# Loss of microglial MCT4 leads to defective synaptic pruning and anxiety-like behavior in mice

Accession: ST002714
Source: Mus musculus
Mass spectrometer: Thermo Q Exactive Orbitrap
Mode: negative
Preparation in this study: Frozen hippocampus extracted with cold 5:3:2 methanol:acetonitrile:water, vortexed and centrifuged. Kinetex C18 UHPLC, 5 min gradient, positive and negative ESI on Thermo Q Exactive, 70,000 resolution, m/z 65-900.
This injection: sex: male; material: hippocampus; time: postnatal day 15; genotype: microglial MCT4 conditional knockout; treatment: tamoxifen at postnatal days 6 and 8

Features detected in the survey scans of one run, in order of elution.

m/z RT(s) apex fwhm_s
160.062 209 3.3e4 22
111.018 209 3.3e4 17
150.030 209 3.1e4 17
98.034 209 2.6e4 11
115.013 209 2.6e4 8
200.057 209 2.6e4 17
67.029 209 2.4e4 6
162.041 209 2.4e4 5
177.077 209 2.4e4 21
188.093 209 2.3e4 32
197.057 209 2.3e4 17
137.045 209 2.3e4 16
202.072 209 2.2e4 17
175.025 209 2.1e4 17
98.011 209 2.1e4 10
82.016 209 1.9e4 5
133.059 209 1.6e4 31
148.025 209 1.6e4 17
96.019 209 1.5e4 4
178.061 209 1.3e4 20
216.088 209 1.3e4 17
139.025 209 1.1e4 15
151.061 209 9.9e3 31
84.019 209 9.6e3 32
129.044 209 8.1e3 19
158.022 209 7.8e3 7
203.093 209 6.2e3 4
132.019 210 8.5e4 17
94.003 210 8.3e4 5
133.014 210 8.0e4 17
102.008 210 7.3e4 5
80.000 210 6.7e4 5
146.035 210 5.6e4 32
144.055 210 5.5e4 32
65.997 210 5.4e4 6
103.016 210 5.3e4 5
184.062 210 5.2e4 32
119.024 210 5.2e4 18
142.040 210 3.9e4 17
109.003 210 3.8e4 5
175.061 210 3.7e4 32
225.089 210 3.7e4 21
121.998 210 3.4e4 6
133.998 210 3.2e4 8
123.019 210 3.2e4 17
96.008 210 2.9e4 10
79.029 210 2.7e4 12
211.073 210 2.6e4 32
212.093 210 2.5e4 32
144.030 210 2.5e4 17
79.016 210 2.5e4 6
148.014 210 2.2e4 16
160.050 210 2.1e4 21
164.045 210 1.7e4 21
104.011 210 1.7e4 7
162.030 210 1.7e4 17
114.008 210 1.7e4 9
128.024 210 1.6e4 2
149.009 210 1.5e4 12
194.046 210 1.5e4 25
109.998 210 1.5e4 4
176.057 210 1.4e4 18
105.032 210 1.4e4 25
229.084 210 1.3e4 21
119.047 210 1.2e4 16
197.046 210 1.1e4 15
105.008 210 1.1e4 7
191.056 210 1.0e4 35
100.014 210 9.5e3 7
189.088 210 8.1e3 2
124.998 210 7.7e3 3
148.070 210 7.4e3 13
109.014 210 7.3e3 5
216.052 210 7.3e3 13
176.045 210 7.0e3 7
139.050 210 6.3e3 6
279.111 210 5.8e3 3
379.252 210 5.5e4 3
445.371 210 2.6e4 3
319.240 210 2.5e4 3
329.269 210 1.9e4 2
757.656 210 1.3e4 2
149.993 210 9.5e3 27
164.082 210 7.4e3 13
222.078 210 6.2e3 8
139.014 210 5.8e3 4
116.933 211 2.7e4 6
177.041 212 1.7e4 32
160.014 212 1.6e4 18
212.057 212 1.5e4 18
105.019 212 1.1e4 15
115.029 212 1.1e4 31
94.011 212 1.1e4 4
77.013 212 9.3e3 15
99.990 212 7.1e3 5
242.985 212 5.3e3 3
199.073 214 2.7e4 32
183.067 214 2.4e4 33
201.088 214 1.9e4 21
207.042 214 1.3e4 33
131.060 214 6.2e3 4
307.194 214 5.6e3 3
254.116 214 5.5e3 3
121.028 214 4.8e4 8
445.238 214 2.4e4 24
393.296 214 1.3e4 33
590.338 214 7.0e3 5
618.483 214 7.0e3 3
570.330 214 6.6e3 4
250.084 215 7.9e3 38
187.081 215 7.3e3 12
213.149 215 6.8e3 6
252.100 216 2.3e4 21
215.104 216 9.0e3 18
187.036 216 6.9e3 11
714.507 216 6.4e3 9
794.547 216 8.7e3 8
739.511 216 6.6e3 5
453.271 217 7.5e3 7
241.108 217 6.6e3 14
775.546 217 6.4e3 8
143.035 217 9.2e4 17
145.014 217 8.8e4 17
155.035 217 8.2e4 32
158.046 217 6.5e4 32
142.015 217 4.8e4 17
182.046 217 4.7e4 34
186.041 217 4.2e4 32
106.043 217 3.7e4 10
158.035 217 3.5e4 17
157.014 217 2.8e4 18
198.041 217 2.8e4 17
135.019 217 2.5e4 17
409.311 217 2.1e4 2
195.041 217 1.8e4 9
214.073 217 1.5e4 17
155.022 217 1.3e4 37
154.027 217 1.3e4 22
148.033 217 1.2e4 35
92.032 217 9.6e3 16
201.052 217 9.5e3 10
135.038 217 9.1e3 14
236.069 217 8.4e3 13
237.053 217 8.1e3 11
192.031 217 6.6e3 4
255.100 217 6.4e3 9
74.023 217 5.6e3 4
276.029 218 2.7e4 5
118.917 218 2.2e4 5
279.029 218 1.3e4 5
136.862 218 7.1e3 9
112.014 218 6.8e3 6
165.040 219 1.7e4 8
444.244 219 1.5e4 24
571.326 219 7.6e3 11
240.081 219 7.3e3 3
254.115 219 6.0e3 3
149.082 219 7.9e3 18
222.078 219 6.4e3 3
112.954 219 6.1e3 4
180.033 220 1.6e4 5
160.867 220 1.2e4 8
251.105 220 1.1e4 32
199.097 220 6.9e3 18
677.549 220 8.3e4 22
121.028 220 7.2e4 5
443.242 220 6.5e4 22
343.170 220 4.1e4 22
512.361 220 4.0e4 29
116.922 220 2.5e4 16
653.458 220 1.3e4 26
421.148 220 9.8e3 11
179.056 221 8.0e3 30
131.011 222 1.6e4 3
214.036 222 8.1e3 10
122.071 223 1.1e4 2
98.023 223 4.7e4 5
130.930 223 3.1e4 3
342.176 223 1.7e4 17
132.928 223 1.3e4 3
344.173 223 7.3e3 5
467.286 224 8.8e4 3
143.070 224 8.4e4 4
473.384 224 7.8e4 3
173.045 224 7.4e4 4
593.372 224 5.3e4 3
248.080 224 4.8e4 2
97.064 224 4.1e4 3
180.033 224 3.6e4 2
365.164 224 3.6e4 3
425.185 224 3.5e4 3
617.482 224 3.2e4 3
112.998 224 3.0e4 4
403.324 224 3.0e4 3
407.265 224 2.6e4 2
611.383 224 2.5e4 2
289.129 224 2.5e4 3
111.007 224 2.3e4 2
419.151 224 2.2e4 4
253.217 224 2.2e4 4
107.922 224 2.2e4 2
418.343 224 2.1e4 2
449.294 224 2.1e4 3
377.300 224 2.1e4 3
241.217 224 1.9e4 3
199.060 224 1.8e4 3
461.349 224 1.7e4 2
237.098 224 1.6e4 3
169.086 224 1.6e4 3
279.233 224 1.5e4 2
139.937 224 1.5e4 2
547.421 224 1.5e4 3
161.099 224 1.5e4 3
155.070 224 1.5e4 3
285.098 224 1.3e4 2
641.569 224 1.3e4 3
227.068 224 1.2e4 19
403.288 224 1.2e4 2
387.293 224 1.2e4 3
297.243 224 1.1e4 3
225.113 224 1.0e4 2
156.004 224 9.1e3 4
357.155 224 8.9e3 2
207.105 224 8.8e4 3
772.528 224 8.4e4 3
201.076 224 8.4e4 3
245.103 224 7.9e4 3
764.522 224 7.8e4 3
277.051 224 6.5e4 4
285.083 224 6.3e4 3
790.533 224 6.2e4 2
200.985 224 5.3e4 2
687.578 224 5.1e4 3
273.134 224 4.6e4 3
762.508 224 4.5e4 3
834.502 224 4.5e4 2
187.060 224 4.5e4 4
241.011 224 4.4e4 2
213.076 224 4.2e4 3
257.103 224 3.9e4 3
788.522 224 3.9e4 3
774.541 224 3.7e4 3
173.056 224 3.4e4 2
227.092 224 3.0e4 3
203.055 224 3.0e4 3
99.044 224 2.9e4 3
125.059 224 2.9e4 3
243.087 224 2.9e4 3
738.507 224 2.8e4 3
271.118 224 2.8e4 3
114.018 224 2.4e4 6
714.508 224 2.4e4 3
164.034 224 2.4e4 2
255.087 224 2.4e4 3
112.014 224 2.3e4 3
882.528 224 2.3e4 2
453.270 224 2.3e4 2
217.107 224 2.3e4 3
229.071 224 2.2e4 3
154.050 224 2.1e4 2
301.129 224 2.1e4 4
838.539 224 2.1e4 2
185.046 224 2.0e4 20
259.082 224 1.8e4 3
139.075 224 1.8e4 2
301.094 224 1.8e4 2
197.081 224 1.7e4 3
261.098 224 1.7e4 2
700.528 224 1.7e4 2
299.113 224 1.7e4 3
303.108 224 1.6e4 2
79.956 224 1.6e4 2
222.120 224 1.6e4 4
345.155 224 1.6e4 2
239.092 224 1.6e4 3
215.055 224 1.6e4 2
317.124 224 1.5e4 3
155.978 224 1.4e4 2
329.160 224 1.4e4 3
219.087 224 1.4e4 2
271.082 224 1.3e4 2
227.041 224 1.2e4 5
276.053 224 1.2e4 13
190.990 224 1.2e4 2
247.118 224 1.1e4 3
329.124 224 1.0e4 2
227.056 224 9.5e3 2
224.068 224 8.4e3 18
231.087 225 9.6e4 3
140.985 225 7.7e4 8
130.956 225 6.4e4 3
818.591 225 6.2e4 3
306.040 225 6.0e4 2
259.118 225 4.7e4 3
844.606 225 4.2e4 3
229.107 225 4.1e4 3
103.039 225 4.0e4 5
273.098 225 3.3e4 3
804.574 225 3.3e4 2
243.123 225 3.2e4 4
241.108 225 2.8e4 3
231.123 225 2.7e4 2
287.113 225 2.5e4 3
217.853 225 2.3e4 2
185.082 225 2.2e4 24
816.578 225 2.2e4 2
131.070 225 2.1e4 6
761.581 225 2.0e4 4
315.144 225 1.9e4 3
579.357 225 1.9e4 2
174.886 225 1.6e4 2
776.580 225 1.6e4 3
480.309 225 1.6e4 3
411.169 225 1.6e4 2
359.171 225 1.5e4 3
285.134 225 1.5e4 2
331.139 225 1.4e4 4
269.103 225 1.4e4 2
257.066 225 1.4e4 2
842.591 225 1.2e4 2
153.091 225 1.2e4 3
558.333 225 1.2e4 2
343.140 225 1.1e4 2
245.066 225 1.0e4 2
247.082 225 8.5e3 2
164.838 225 8.0e4 2
554.345 225 7.7e4 4
92.926 225 6.7e4 4
94.924 225 4.7e4 4
153.867 225 4.2e4 3
242.985 225 4.2e4 8
161.912 225 4.1e4 3
580.361 225 3.8e4 4
166.834 225 3.5e4 2
137.034 225 3.1e4 4
568.362 225 3.0e4 4
790.561 225 2.9e4 4
540.330 225 2.7e4 5
130.050 225 1.8e4 26
155.106 225 1.7e4 2
188.971 226 9.4e4 2
144.922 226 8.6e4 2
102.955 226 8.2e4 1
130.943 226 5.3e4 3
135.970 226 4.5e4 2
100.932 226 9.0e4 2
171.101 226 7.8e4 2
271.940 226 7.4e4 2
192.958 226 7.0e4 2
132.866 226 6.8e4 1
215.128 226 6.8e4 2
168.988 226 6.1e4 2
116.971 226 5.6e4 2
222.955 226 5.5e4 2
71.012 226 5.5e4 6
212.979 226 3.6e4 4
134.864 226 3.5e4 2
199.097 226 3.5e4 3
105.959 226 3.5e4 2
157.086 226 3.4e4 5
142.974 226 3.0e4 2
112.987 226 3.0e4 2
301.165 226 2.1e4 2
171.019 226 1.7e4 8
214.921 226 9.6e4 2
75.007 226 9.0e4 4
582.377 226 7.5e4 4
73.028 226 7.3e4 27
213.149 226 7.3e4 2
174.991 226 7.2e4 3
229.144 226 6.7e4 2
99.924 226 6.5e4 13
283.191 226 5.3e4 1
241.144 226 5.2e4 2
85.006 226 5.2e4 1
147.945 226 5.0e4 2
85.028 226 3.6e4 7
72.991 226 3.4e4 5
185.117 226 3.2e4 2
241.940 226 3.0e4 1
257.139 226 3.0e4 4
144.973 226 2.8e4 2
555.349 226 2.7e4 5
420.971 226 2.0e4 3
122.071 226 1.8e4 2
100.002 226 1.7e4 6
137.023 226 1.6e4 7
181.939 227 8.2e4 3
298.878 227 8.2e4 3
319.884 227 7.5e4 2
182.936 227 6.9e4 3
452.278 227 5.8e4 4
281.866 227 4.6e4 2
518.790 227 4.2e4 2
232.924 227 4.0e4 3
78.964 227 3.6e4 3
136.885 227 3.0e4 3
286.910 227 2.9e4 3
498.782 227 2.9e4 2
138.969 227 2.8e4 5
